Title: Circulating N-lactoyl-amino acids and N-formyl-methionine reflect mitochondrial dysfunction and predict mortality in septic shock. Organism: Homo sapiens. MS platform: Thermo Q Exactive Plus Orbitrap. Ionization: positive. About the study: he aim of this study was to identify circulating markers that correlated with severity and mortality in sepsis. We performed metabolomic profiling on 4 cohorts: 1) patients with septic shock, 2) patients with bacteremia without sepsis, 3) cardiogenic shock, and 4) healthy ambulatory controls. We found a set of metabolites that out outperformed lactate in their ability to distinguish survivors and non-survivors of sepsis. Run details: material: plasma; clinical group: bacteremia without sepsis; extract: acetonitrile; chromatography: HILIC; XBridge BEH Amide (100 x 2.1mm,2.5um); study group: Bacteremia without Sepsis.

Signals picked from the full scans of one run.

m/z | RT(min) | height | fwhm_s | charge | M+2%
850.440 | 6.08 | 4.6e5 | 18 | - | -
104.999 | 6.08 | 4.3e5 | 22 | - | -
104.977 | 6.08 | 4.1e5 | 10 | - | -
212.972 | 6.08 | 3.3e5 | 31 | - | -
833.400 | 6.08 | 1.7e5 | 14 | 2 | -
106.971 | 6.08 | 1.6e5 | 7 | - | -
721.875 | 6.08 | 1.6e5 | 14 | - | -
148.060 | 6.10 | 8.9e5 | 6 | - | -
574.910 | 6.10 | 8.2e5 | 16 | - | -
438.916 | 6.10 | 7.2e5 | 23 | - | -
504.887 | 6.10 | 6.0e5 | 11 | - | -
296.009 | 6.10 | 6.0e5 | 6 | - | -
251.952 | 6.10 | 4.3e5 | 24 | - | -
176.103 | 6.10 | 4.1e5 | 5 | - | -
296.059 | 6.10 | 3.3e5 | 7 | - | -
885.881 | 6.10 | 3.2e5 | 13 | - | -
399.927 | 6.10 | 3.0e5 | 29 | - | -
253.999 | 6.10 | 2.9e5 | 9 | - | -
340.882 | 6.10 | 2.5e5 | 18 | - | -
856.861 | 6.10 | 2.5e5 | 10 | - | -
482.906 | 6.10 | 2.3e5 | 17 | - | -
378.921 | 6.10 | 2.0e5 | 20 | - | -
252.953 | 6.10 | 1.7e5 | 14 | - | -
710.396 | 6.10 | 1.6e5 | 7 | - | -
738.916 | 6.12 | 8.8e5 | 18 | - | -
615.912 | 6.12 | 8.4e5 | 18 | - | -
198.085 | 6.12 | 7.9e5 | 7 | - | -
492.907 | 6.12 | 6.7e5 | 20 | - | -
140.068 | 6.12 | 5.8e5 | 30 | - | -
378.062 | 6.12 | 5.2e5 | 6 | - | -
602.922 | 6.12 | 5.1e5 | 23 | - | -
460.924 | 6.12 | 5.1e5 | 20 | - | -
873.900 | 6.12 | 4.6e5 | 17 | - | -
105.029 | 6.12 | 4.4e5 | 15 | - | -
422.885 | 6.12 | 4.0e5 | 16 | - | -
128.960 | 6.12 | 3.9e5 | 36 | - | -
384.072 | 6.12 | 3.7e5 | 6 | - | -
302.070 | 6.12 | 3.6e5 | 5 | - | -
545.889 | 6.12 | 3.2e5 | 15 | - | -
739.417 | 6.12 | 3.1e5 | 23 | - | -
542.927 | 6.12 | 3.0e5 | 23 | - | -
294.938 | 6.12 | 2.9e5 | 30 | - | -
510.951 | 6.12 | 2.5e5 | 25 | - | -
938.862 | 6.12 | 2.4e5 | 8 | - | -
751.397 | 6.12 | 2.4e5 | 7 | - | -
657.415 | 6.12 | 2.4e5 | 13 | - | -
803.878 | 6.12 | 2.3e5 | 18 | - | -
187.080 | 6.12 | 2.2e5 | 16 | - | -
463.886 | 6.12 | 2.1e5 | 6 | - | -
639.873 | 6.12 | 2.0e5 | 20 | - | -
598.871 | 6.12 | 1.9e5 | 11 | - | -
493.408 | 6.12 | 1.7e5 | 14 | - | -
730.894 | 6.12 | 1.3e5 | 6 | - | -
105.069 | 6.12 | 9.8e4 | 9 | - | -
656.913 | 6.13 | 8.0e5 | 20 | - | -
791.897 | 6.13 | 5.2e5 | 20 | - | -
914.902 | 6.13 | 4.9e5 | 22 | - | -
182.115 | 6.13 | 3.6e5 | 5 | - | -
269.146 | 6.13 | 3.6e5 | 14 | - | -
481.930 | 6.13 | 3.4e5 | 22 | - | -
78.107 | 6.13 | 3.3e5 | 10 | - | -
762.876 | 6.13 | 2.7e5 | 7 | - | -
264.118 | 6.13 | 2.5e5 | 5 | - | -
520.945 | 6.13 | 2.5e5 | 21 | - | -
915.404 | 6.13 | 2.3e5 | 10 | - | -
610.851 | 6.13 | 2.1e5 | 7 | - | -
692.854 | 6.13 | 2.1e5 | 9 | - | -
944.424 | 6.13 | 1.8e5 | 6 | - | -
203.053 | 6.13 | 1.8e5 | 9 | - | -
459.921 | 6.13 | 1.5e5 | 6 | - | -
533.909 | 6.15 | 7.1e5 | 20 | - | -
779.917 | 6.15 | 6.8e5 | 22 | - | -
520.919 | 6.15 | 6.7e5 | 21 | - | -
861.921 | 6.15 | 5.9e5 | 14 | 2 | -
645.936 | 6.15 | 5.8e5 | 22 | 1 | -
728.914 | 6.15 | 4.5e5 | 20 | - | -
809.440 | 6.15 | 4.0e5 | 15 | - | -
104.978 | 6.15 | 3.9e5 | 33 | - | -
955.904 | 6.15 | 3.8e5 | 16 | - | -
268.851 | 6.15 | 3.6e5 | 17 | - | -
481.428 | 6.15 | 3.5e5 | 15 | - | -
624.930 | 6.15 | 3.4e5 | 8 | - | -
400.903 | 6.15 | 2.8e5 | 13 | - | -
186.911 | 6.15 | 2.3e5 | 36 | - | -
680.874 | 6.15 | 2.3e5 | 6 | - | -
616.413 | 6.15 | 2.2e5 | 16 | - | -
534.409 | 6.15 | 2.2e5 | 14 | - | -
442.950 | 6.15 | 2.1e5 | 31 | - | -
575.412 | 6.15 | 2.1e5 | 11 | - | -
268.958 | 6.15 | 1.9e5 | 13 | - | -
874.401 | 6.15 | 1.9e5 | 16 | - | -
669.395 | 6.15 | 1.5e5 | 6 | - | -
646.912 | 6.17 | 6.5e5 | 21 | - | -
686.435 | 6.17 | 6.5e5 | 10 | - | -
820.919 | 6.17 | 6.0e5 | 22 | - | -
838.461 | 6.17 | 5.9e5 | 9 | - | -
943.923 | 6.17 | 5.1e5 | 17 | - | -
768.439 | 6.17 | 4.7e5 | 21 | 2 | -
580.972 | 6.17 | 4.7e5 | 29 | - | -
891.443 | 6.17 | 4.5e5 | 8 | 2 | -
105.006 | 6.17 | 4.4e5 | 15 | - | -
961.465 | 6.17 | 4.2e5 | 11 | - | -
104.981 | 6.17 | 4.0e5 | 14 | - | -
684.925 | 6.17 | 3.9e5 | 16 | - | -
604.432 | 6.17 | 3.9e5 | 20 | - | -
844.880 | 6.17 | 3.3e5 | 11 | - | -
633.955 | 6.17 | 3.1e5 | 17 | - | -
996.905 | 6.17 | 3.0e5 | 26 | - | -
812.896 | 6.17 | 2.1e5 | 14 | - | -
71.657 | 6.17 | 2.1e5 | 26 | - | -
774.856 | 6.17 | 2.1e5 | 14 | - | -
788.935 | 6.17 | 1.9e5 | 20 | - | -
850.943 | 6.17 | 1.6e5 | 9 | - | -
870.938 | 6.17 | 1.6e5 | 15 | - | -
80.769 | 6.17 | 1.5e5 | 17 | - | -
432.980 | 6.19 | 4.9e5 | 10 | - | -
773.499 | 6.19 | 4.6e5 | 8 | 2 | -
932.445 | 6.19 | 3.2e5 | 9 | - | -
187.024 | 6.19 | 2.5e5 | 23 | - | -
360.946 | 6.19 | 2.1e5 | 32 | - | -
892.917 | 6.19 | 1.7e5 | 10 | - | -
802.018 | 6.21 | 8.7e5 | 7 | - | -
786.953 | 6.21 | 7.4e5 | 20 | - | -
645.434 | 6.21 | 4.8e5 | 23 | - | -
486.488 | 6.21 | 4.5e5 | 7 | - | -
908.482 | 6.21 | 4.4e5 | 7 | - | -
879.462 | 6.21 | 4.1e5 | 8 | - | -
564.909 | 6.21 | 3.3e5 | 21 | - | -
469.447 | 6.21 | 3.2e5 | 16 | - | -
973.445 | 6.21 | 3.2e5 | 24 | - | -
967.885 | 6.21 | 3.0e5 | 16 | - | -
868.956 | 6.21 | 2.9e5 | 11 | - | -
169.980 | 6.21 | 2.4e5 | 29 | - | -
686.935 | 6.21 | 2.4e5 | 8 | - | -
843.520 | 6.21 | 2.4e5 | 8 | - | -
821.420 | 6.21 | 2.3e5 | 23 | - | -
706.932 | 6.21 | 2.3e5 | 25 | - | -
128.962 | 6.21 | 2.2e5 | 20 | - | -
884.522 | 6.21 | 2.1e5 | 6 | - | -
128.970 | 6.21 | 1.9e5 | 16 | - | -
517.964 | 6.21 | 1.7e5 | 9 | - | -
427.944 | 6.21 | 1.7e5 | 14 | - | -
400.928 | 6.21 | 1.5e5 | 9 | - | -
84.964 | 6.21 | 1.3e5 | 7 | - | -
73.238 | 6.21 | 1.3e5 | 8 | - | -
510.449 | 6.23 | 9.2e5 | 10 | - | -
704.953 | 6.23 | 8.9e5 | 13 | - | -
785.478 | 6.23 | 8.9e5 | 8 | - | -
674.455 | 6.23 | 8.6e5 | 16 | 2 | -
732.497 | 6.23 | 8.5e5 | 8 | - | -
75.444 | 6.23 | 8.3e5 | 9 | - | -
270.977 | 6.23 | 8.3e5 | 36 | - | -
172.980 | 6.23 | 7.6e5 | 36 | - | -
960.964 | 6.23 | 7.4e5 | 7 | - | -
439.925 | 6.23 | 7.2e5 | 6 | - | -
931.942 | 6.23 | 7.2e5 | 11 | - | -
826.480 | 6.23 | 6.9e5 | 6 | - | -
518.966 | 6.23 | 6.8e5 | 23 | - | -
797.459 | 6.23 | 6.0e5 | 10 | - | -
902.922 | 6.23 | 5.7e5 | 20 | 2 | -
78.107 | 6.23 | 5.2e5 | 7 | - | -
638.011 | 6.23 | 4.9e5 | 5 | - | -
937.003 | 6.23 | 4.7e5 | 7 | - | -
727.437 | 6.23 | 4.5e5 | 22 | 2 | -
84.556 | 6.23 | 4.4e5 | 6 | - | -
87.218 | 6.23 | 3.6e5 | 10 | - | -
984.925 | 6.23 | 3.6e5 | 18 | - | -
563.431 | 6.23 | 3.5e5 | 20 | - | -
747.000 | 6.23 | 2.3e5 | 9 | - | -
108.249 | 6.23 | 2.0e5 | 31 | - | -
966.024 | 6.23 | 1.8e5 | 8 | - | -
434.984 | 6.23 | 1.8e5 | 8 | - | -
813.998 | 6.25 | 9.1e5 | 8 | 2 | -
849.939 | 6.25 | 8.0e5 | 22 | - | -
720.014 | 6.25 | 6.9e5 | 7 | - | -
896.003 | 6.25 | 6.7e5 | 6 | - | -
884.020 | 6.25 | 5.5e5 | 5 | - | -
742.967 | 6.25 | 5.4e5 | 18 | - | -
867.481 | 6.25 | 5.3e5 | 9 | - | -
920.464 | 6.25 | 4.8e5 | 10 | - | -
950.960 | 6.25 | 4.6e5 | 16 | - | -
278.943 | 6.25 | 4.2e5 | 21 | - | -
251.983 | 6.25 | 4.1e5 | 33 | - | -
810.916 | 6.25 | 3.7e5 | 24 | - | -
949.482 | 6.25 | 3.5e5 | 6 | - | -
937.503 | 6.25 | 2.4e5 | 7 | - | -
524.952 | 6.25 | 2.4e5 | 14 | - | -
906.973 | 6.25 | 2.3e5 | 9 | - | -
308.990 | 6.25 | 2.2e5 | 31 | - | -
766.927 | 6.25 | 1.9e5 | 16 | - | -
481.915 | 6.25 | 1.8e5 | 16 | - | -
600.018 | 6.25 | 1.5e5 | 9 | - | -
415.958 | 6.27 | 2.5e5 | 30 | - | -
356.913 | 6.29 | 3.9e5 | 7 | - | -
606.956 | 6.29 | 2.6e5 | 25 | - | -
208.938 | 6.29 | 1.7e5 | 13 | - | -
225.034 | 6.31 | 3.8e5 | 5 | - | -
318.900 | 6.31 | 3.3e5 | 8 | - | -
546.998 | 6.31 | 3.1e5 | 3 | - | -
296.918 | 6.31 | 2.8e5 | 6 | - | -
